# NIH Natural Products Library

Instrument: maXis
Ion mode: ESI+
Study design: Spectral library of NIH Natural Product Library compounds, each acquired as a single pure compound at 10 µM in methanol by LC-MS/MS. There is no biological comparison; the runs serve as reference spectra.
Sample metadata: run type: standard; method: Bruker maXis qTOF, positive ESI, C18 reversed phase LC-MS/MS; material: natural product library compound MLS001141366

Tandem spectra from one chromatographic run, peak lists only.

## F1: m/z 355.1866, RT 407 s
>30%: 158.957	233.190	338.341	353.356. 10-30%: 233.925.

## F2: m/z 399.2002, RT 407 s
>30%: 169.101	176.862	283.258	284.255	296.282	303.221	309.148	389.256.

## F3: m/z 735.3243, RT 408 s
>30%: 187.177	213.112	226.941	274.087	351.286	377.314	387.182	390.746	392.270	427.211	443.140	483.380	491.708	494.803	519.056	562.681	577.822	593.684	608.110	611.078	611.860	620.898	731.463	733.127	733.294	733.354	733.537. 10-30%: 656.832.

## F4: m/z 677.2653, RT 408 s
>30%: 116.060	129.980	154.129	185.883	226.954	240.227	311.188	317.253	324.046	339.081	343.069	358.831	371.146	374.798	385.182	389.253	410.096	425.201	477.091	515.051	548.257	591.460	606.428	611.181	618.737	633.358	643.390	643.430	658.623	675.493. 10-30%: 667.556	675.649.

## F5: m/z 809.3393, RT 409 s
>30%: 156.947	196.123	200.952	226.952	250.171	264.935	303.901	336.831	346.779	355.165	371.162	380.740	385.184	385.227	414.789	418.872	419.496	425.904	454.758	468.794	472.283	474.183	524.999	529.689	534.767	553.372	566.900	575.643	581.100	581.820	599.796	601.512	692.802	706.696	807.535. 10-30%: 783.560.

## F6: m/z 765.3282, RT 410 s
>30%: 158.970	295.891	306.882	310.021	343.131	346.798	349.200	362.763	371.166	371.289	383.802	391.061	394.864	406.204	406.970	463.877	465.722	474.890	523.323	548.845	552.839	561.275	574.798	581.978	582.809	680.001	686.948	734.621	753.388	762.522	762.698	763.181. 10-30%: 211.885	243.227	350.820	740.779.

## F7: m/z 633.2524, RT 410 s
>30%: 126.899	156.946	186.008	226.954	229.892	264.929	268.178	274.146	281.921	296.868	315.197	329.258	335.233	350.813	353.150	359.152	371.162	385.177	479.158	560.808	566.142	572.839	610.390	624.354. 10-30%: 515.779. <10%: 154.090	243.924	326.760	465.005.

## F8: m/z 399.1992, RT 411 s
>30%: 128.956	140.148	199.097	213.043	243.073	262.947	266.993	282.824	300.093	301.242	310.308	311.290	343.257	343.364	346.661	348.215	353.359	362.376	368.284	370.032	380.250. 10-30%: 283.246	296.295. <10%: 213.104.

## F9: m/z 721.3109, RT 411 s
>30%: 120.987	158.960	175.963	177.045	187.954	217.085	224.961	291.886	360.855	370.997	372.161	409.971	416.213	425.854	426.162	430.524	437.278	437.773	438.131	447.125	470.295	480.776	490.892	512.286	532.514	556.715	557.068	579.791	601.429	603.095	652.326	654.401	670.145	713.197	716.501	716.912.

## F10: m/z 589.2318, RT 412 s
>30%: 157.091	205.157	226.948	230.919	255.226	257.144	263.192	281.050	284.849	309.327	365.163	371.162	371.200	383.187	386.165	546.353	555.350	568.792. 10-30%: 220.849	251.182. <10%: 201.214	259.840.

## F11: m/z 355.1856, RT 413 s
>30%: 97.047	98.982	109.066	113.070	140.143	180.042	184.889	195.249	207.020	293.125	340.218	353.221	353.341.

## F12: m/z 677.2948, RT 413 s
>30%: 133.985	136.011	155.018	158.993	175.035	226.956	242.847	276.160	287.091	340.167	341.854	342.770	344.815	345.240	354.783	372.156	384.844	392.137	405.831	451.268	466.311	481.261	548.799	557.402	602.377	603.100	606.786	610.375	612.846	614.384	616.542	628.275	629.692	662.092	664.208	673.999.

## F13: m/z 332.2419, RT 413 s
>30%: 103.051	237.128	240.269.

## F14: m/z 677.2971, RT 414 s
>30%: 102.899	155.963	156.038	224.070	229.072	238.844	279.101	301.806	343.124	350.723	355.098	369.297	371.162	387.774	395.387	399.163	447.778	535.969	550.810	551.109	564.321	599.742	621.399	634.556	670.522. 10-30%: 230.128	516.457	586.105	672.824.

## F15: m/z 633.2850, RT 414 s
>30%: 162.939	189.910	216.912	226.954	240.912	294.691	296.906	312.299	316.860	320.901	327.898	346.791	350.179	371.170	382.805	385.176	427.820	437.224	438.244	440.727	472.265	509.106	514.803	543.668	554.872	564.623	588.995	598.407	628.105	631.426	631.561.

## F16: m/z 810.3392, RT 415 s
>30%: 156.847	184.883	216.924	226.954	242.855	265.957	291.883	294.940	309.128	341.213	398.253	415.089	415.827	427.869	447.403	469.402	478.118	497.888	505.117	523.218	530.060	534.311	562.780	571.254	639.026	644.819	667.968	714.724	784.769	807.552	807.608. 10-30%: 156.947	599.489	716.933	807.506	808.559.

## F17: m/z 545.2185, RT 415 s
>30%: 109.097	144.965	207.178	264.893	293.882	299.942	308.254	358.247	396.285	405.314	416.237	429.171	447.273	457.351	498.386	501.291	543.139	543.377. 10-30%: 308.853	329.294.

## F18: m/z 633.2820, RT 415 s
>30%: 129.990	158.965	217.047	227.124	243.946	262.253	266.245	269.862	278.204	327.937	334.784	346.420	367.189	371.146	437.237	439.232	458.888	505.788	521.912	523.545	526.939	533.957	535.080	543.630	572.462	589.487	597.351	599.386	609.583	623.648	628.798	631.216.

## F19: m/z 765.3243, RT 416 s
>30%: 109.886	128.956	146.972	208.004	218.924	226.953	287.951	301.287	309.211	341.261	356.904	357.152	360.862	373.258	374.328	377.276	415.093	427.301	489.742	501.358	553.391	553.504	554.388	560.144	578.526	584.771	596.840	671.929	675.685	686.702	699.308	718.949	763.346	763.411	763.637. 10-30%: 505.726.

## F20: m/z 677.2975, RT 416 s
>30%: 134.996	156.140	174.154	252.873	255.039	265.976	267.865	271.005	331.207	337.371	379.913	403.237	431.764	458.927	499.194	509.196	542.360	555.809	561.662	639.443	674.909	675.587. 10-30%: 170.991	297.290	326.249	606.408.

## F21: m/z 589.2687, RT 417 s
>30%: 135.091	183.115	184.883	203.045	209.925	222.969	235.995	243.135	341.250	348.680	368.720	369.875	391.888	393.217	423.136	438.202	456.058	457.342	464.310	470.576	471.344	501.354	515.543	534.458	553.658	558.016	571.306	581.311	581.844	584.420	587.406.

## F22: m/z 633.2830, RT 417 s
>30%: 130.064	133.024	166.107	173.011	179.004	198.023	219.131	243.974	301.892	318.246	326.321	343.810	349.122	385.172	415.218	416.968	419.239	425.255	451.221	513.093	537.144	564.344	565.096	598.383	598.422	630.881. 10-30%: 319.256	535.927.

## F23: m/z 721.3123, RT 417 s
>30%: 132.062	142.129	171.994	226.948	260.914	291.193	293.858	297.904	303.114	304.995	309.261	311.256	311.290	327.202	341.235	344.792	345.776	367.242	373.051	391.281	403.089	403.729	403.857	524.452	565.110	602.015	624.986	658.562	679.358	709.609	719.408	719.616. 10-30%: 403.265	672.987	711.030.

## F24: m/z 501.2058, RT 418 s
>30%: 146.970	184.889	325.121	379.141	415.186	485.277. 10-30%: 431.830	434.100.

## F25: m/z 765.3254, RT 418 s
>30%: 129.169	133.978	158.990	163.054	192.947	226.954	252.876	293.121	294.872	305.245	366.141	392.420	432.240	440.171	458.773	502.888	505.041	549.302	556.828	576.589	618.703	632.927	680.547	682.526	719.460	747.771	754.224. 10-30%: 198.956	393.126	528.018	761.478.

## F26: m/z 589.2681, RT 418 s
>30%: 109.006	158.963	184.886	310.301	311.322	333.286	346.809	371.154	372.217	383.217	394.220	419.345	424.763	435.353	460.211	467.193	471.025	485.961	499.564	526.825	531.555. 10-30%: 313.278	521.421	587.638. <10%: 429.212.

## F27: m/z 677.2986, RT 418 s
>30%: 134.936	182.892	185.881	200.952	207.043	253.886	280.256	312.299	315.013	325.236	341.257	343.128	366.891	372.275	421.210	428.800	462.826	468.307	481.933	491.099	523.833	525.360	545.377	565.849	599.858	622.372	647.435	661.113	670.017	671.367	674.475	675.613. 10-30%: 395.731	639.176	667.942.

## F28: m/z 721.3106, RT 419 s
>30%: 147.045	164.922	191.928	226.957	243.116	270.975	279.234	311.287	312.144	315.190	324.856	337.181	342.218	362.926	373.162	385.171	389.303	431.756	445.402	463.925	467.175	469.756	474.755	495.364	500.053	535.338	569.091	577.316	594.470	623.494	629.777	650.391	671.022	705.458	706.876	719.285.

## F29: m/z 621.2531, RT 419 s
>30%: 133.088	135.001	155.070	214.023	216.915	250.174	265.979	340.354	340.805	367.219	369.825	371.166	378.913	380.798	415.807	462.344	491.165	535.328	537.061	537.407	556.373	559.094	584.367	617.456	618.456	619.094	619.442. 10-30%: 443.828	557.871. <10%: 611.937.

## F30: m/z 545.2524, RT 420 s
>30%: 184.894	209.053	210.061	224.872	224.919	290.270	296.840	297.252	371.154	384.805	390.951	419.206	463.196	491.549	502.549	504.563	521.989	525.912. 10-30%: 503.539	526.546.

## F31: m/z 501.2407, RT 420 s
>30%: 141.959	172.943	194.973	203.885	226.954	305.148	365.787	371.158	391.711	414.221	452.414	457.325	484.212. 10-30%: 359.850	448.692	456.334	496.268. <10%: 247.138.

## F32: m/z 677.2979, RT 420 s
>30%: 129.991	137.011	149.028	158.970	171.032	224.886	244.985	254.886	267.032	302.048	305.217	311.276	317.157	324.755	328.929	346.796	358.816	371.173	395.707	455.900	467.760	512.020	519.764	520.104	522.895	557.425	607.144	611.083	612.708	619.248	620.521	639.554	667.803	673.302	673.532	675.188.

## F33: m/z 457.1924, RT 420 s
>30%: 130.045	175.125	184.889	245.044	261.123	263.031	283.119	301.142	305.099	312.141	341.298	353.266	379.855	421.230	433.180	441.357	455.331. <10%: 226.747	248.271.

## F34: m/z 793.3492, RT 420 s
>30%: 128.954	184.881	208.090	240.816	245.100	252.891	277.842	281.951	313.175	321.179	330.252	352.817	387.033	403.777	456.844	456.972	463.183	482.152	511.678	562.648	644.076	661.359	713.628	725.495	732.081	749.209	752.432	790.528. 10-30%: 641.952	718.575	788.073	791.474. <10%: 610.272	745.221.

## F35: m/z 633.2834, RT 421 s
>30%: 120.085	133.086	155.057	171.030	171.063	185.889	226.949	229.938	250.842	257.157	305.228	308.967	315.144	326.303	353.273	354.265	358.225	372.774	383.763	404.309	404.737	416.769	431.016	480.087	481.147	502.821	516.136	549.325	567.360	572.805	599.230	601.376	621.037	622.769	631.431.

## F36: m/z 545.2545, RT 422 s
>30%: 185.112	193.055	194.057	209.050	219.095	255.242	273.952	278.138	309.810	310.308	349.178	445.355	457.206	496.331	521.917	543.398. 10-30%: 193.135	484.422. <10%: 295.108.

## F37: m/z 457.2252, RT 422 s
>30%: 172.982	218.151	219.104	303.093	314.064	318.009	325.305	371.147	378.797	430.417. <10%: 389.952.

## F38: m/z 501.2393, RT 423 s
>30%: 141.052	184.889	200.878	211.040	226.945	252.870	265.947	382.139	451.255	463.179	464.186	465.748	468.299	483.254. 10-30%: 318.985	447.972. <10%: 169.060.

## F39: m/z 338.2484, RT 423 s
>30%: 118.070	124.847	135.061	137.102	142.122	150.087	176.082	184.886	191.187	195.089	224.128	225.104	225.140	226.834	322.153	335.955	336.255. 10-30%: 136.109	281.197	336.736.

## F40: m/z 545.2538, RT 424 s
>30%: 157.081	179.124	184.883	185.889	209.053	252.876	267.911	270.127	278.998	287.209	306.850	313.253	313.979	314.805	340.960	354.123	359.095	371.158	379.405	379.738	416.818	425.226	452.677	473.265	476.957	478.209	487.261	511.822	525.100	527.735	532.776	539.532	542.202	543.411.
